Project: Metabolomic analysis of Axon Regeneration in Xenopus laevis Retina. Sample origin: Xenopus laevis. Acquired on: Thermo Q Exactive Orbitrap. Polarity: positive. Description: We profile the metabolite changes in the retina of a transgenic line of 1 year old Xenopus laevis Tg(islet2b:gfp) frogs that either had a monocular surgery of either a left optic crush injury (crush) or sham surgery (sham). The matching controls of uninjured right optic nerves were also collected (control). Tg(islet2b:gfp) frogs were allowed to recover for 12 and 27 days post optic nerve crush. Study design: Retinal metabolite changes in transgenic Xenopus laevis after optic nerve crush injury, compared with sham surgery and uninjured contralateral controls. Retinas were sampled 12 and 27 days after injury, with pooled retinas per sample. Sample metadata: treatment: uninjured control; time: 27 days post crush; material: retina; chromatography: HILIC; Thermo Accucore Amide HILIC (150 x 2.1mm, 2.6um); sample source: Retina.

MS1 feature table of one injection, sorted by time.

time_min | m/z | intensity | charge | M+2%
14.98 | 95.0608 | 1.5e5 | - | -
14.98 | 242.2475 | 1.4e5 | - | -
14.98 | 158.9640 | 1.4e5 | - | -
14.98 | 773.4443 | 1.4e5 | - | -
14.98 | 233.2011 | 1.4e5 | - | -
14.98 | 278.0668 | 1.4e5 | - | -
14.98 | 310.2735 | 1.4e5 | - | -
14.98 | 197.1647 | 1.4e5 | - | -
14.98 | 511.0849 | 1.3e5 | 1 | -
14.98 | 108.0811 | 1.3e5 | - | -
14.98 | 320.2943 | 1.3e5 | - | -
14.98 | 278.2321 | 1.3e5 | - | -
14.98 | 155.1177 | 1.3e5 | - | -
14.98 | 329.1929 | 1.3e5 | - | -
14.98 | 479.0949 | 1.3e5 | - | -
14.98 | 242.2839 | 1.3e5 | - | -
14.98 | 183.1621 | 1.2e5 | - | -
14.98 | 143.1178 | 1.2e5 | - | -
14.98 | 242.9252 | 1.2e5 | - | -
14.98 | 294.9387 | 1.2e5 | - | -
14.98 | 378.1975 | 1.2e5 | - | -
14.98 | 328.3205 | 1.2e5 | - | -
14.98 | 329.1721 | 1.2e5 | - | -
14.98 | 316.3207 | 1.2e5 | - | -
14.98 | 408.2444 | 1.1e5 | - | -
14.98 | 239.1486 | 1.1e5 | - | -
14.98 | 389.2501 | 1.1e5 | - | -
14.98 | 374.3412 | 1.1e5 | - | -
14.98 | 168.1130 | 1.1e5 | - | -
14.98 | 405.2606 | 1.1e5 | - | -
14.98 | 174.1850 | 1.1e5 | - | -
14.98 | 497.2352 | 1.1e5 | - | -
14.98 | 181.1697 | 1.1e5 | - | -
14.98 | 169.1698 | 1.0e5 | - | -
14.98 | 291.2159 | 1.0e5 | - | -
14.98 | 264.1954 | 1.0e5 | - | -
14.98 | 220.2058 | 1.0e5 | - | -
14.98 | 172.1331 | 1.0e5 | - | -
14.98 | 182.1286 | 1.0e5 | - | -
14.98 | 388.3931 | 1.0e5 | - | -
14.98 | 312.3621 | 1.0e5 | - | -
14.98 | 183.1935 | 9.8e4 | - | -
14.98 | 124.0758 | 9.7e4 | - | -
14.98 | 315.1775 | 9.7e4 | - | -
14.98 | 341.2658 | 9.6e4 | - | -
14.98 | 162.1276 | 9.6e4 | - | -
14.98 | 115.1231 | 9.5e4 | - | -
14.98 | 227.1251 | 9.5e4 | - | -
14.98 | 268.2632 | 9.5e4 | - | -
14.98 | 123.0918 | 9.5e4 | - | -
14.98 | 231.1200 | 9.4e4 | - | -
14.98 | 465.2608 | 9.4e4 | - | -
14.98 | 214.1800 | 9.3e4 | - | -
14.98 | 144.1019 | 9.3e4 | - | -
14.98 | 142.1590 | 9.3e4 | - | -
14.98 | 457.2763 | 9.3e4 | - | -
14.98 | 91.0546 | 9.3e4 | - | -
